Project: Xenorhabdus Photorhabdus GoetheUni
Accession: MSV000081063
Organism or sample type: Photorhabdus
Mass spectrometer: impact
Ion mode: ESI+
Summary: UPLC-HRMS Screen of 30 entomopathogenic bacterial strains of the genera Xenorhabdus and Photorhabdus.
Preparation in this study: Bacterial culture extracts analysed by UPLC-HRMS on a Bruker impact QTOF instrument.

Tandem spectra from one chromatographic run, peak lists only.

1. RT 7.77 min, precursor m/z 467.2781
126.102:3 195.149:5 202.087:6 219.111:4 355.720:15 356.223:6 450.284:29 450.787:17 451.287:4 467.279:100

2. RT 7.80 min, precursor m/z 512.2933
133.085:12 145.096:14 159.091:10 179.144:10 188.070:13 230.114:11 348.714:15 350.177:15 419.253:24 512.294:100

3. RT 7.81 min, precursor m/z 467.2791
148.112:3 195.148:3 202.087:4 219.113:3 355.721:13 356.223:4 450.284:32 450.786:16 451.289:6 467.279:100

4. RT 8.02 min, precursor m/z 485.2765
102.066:77 133.085:94 157.064:37 202.086:68 211.144:50 213.074:85 229.156:46 468.284:33 468.786:36 485.280:100

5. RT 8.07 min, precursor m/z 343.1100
116.015:5 162.022:7 240.085:5 240.232:100 241.235:18 343.110:40

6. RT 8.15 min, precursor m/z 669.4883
133.085:41 185.165:30 199.181:45 213.160:100 227.176:67 230.114:59 326.244:56 425.312:24 439.327:32 669.491:96

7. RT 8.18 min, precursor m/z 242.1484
98.060:29 105.068:30 112.953:16 120.079:100 153.063:20 165.074:17 170.098:18 172.110:19 224.134:18 238.218:46

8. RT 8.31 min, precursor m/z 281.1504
95.058:22 115.054:18 128.060:21 131.080:18 167.069:17 184.176:17 201.046:23 240.232:100 279.092:35 281.150:66

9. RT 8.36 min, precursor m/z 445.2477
144.080:6 146.059:12 185.078:7 186.222:48 188.070:10 258.185:35 259.169:17 272.201:6 316.190:31 445.248:100

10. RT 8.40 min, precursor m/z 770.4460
133.084:7 229.155:20 270.186:23 298.179:17 367.238:29 368.241:7 514.305:28 515.310:8 542.301:22 770.449:100

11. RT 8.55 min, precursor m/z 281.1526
95.085:17 100.074:26 118.082:27 119.083:27 120.078:21 196.204:17 201.047:28 219.057:20 279.087:24 281.151:100

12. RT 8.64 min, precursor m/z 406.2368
103.052:2 105.068:4 157.083:2 210.111:2 258.184:3 300.159:5 360.232:18 361.235:3 404.224:4 406.237:100
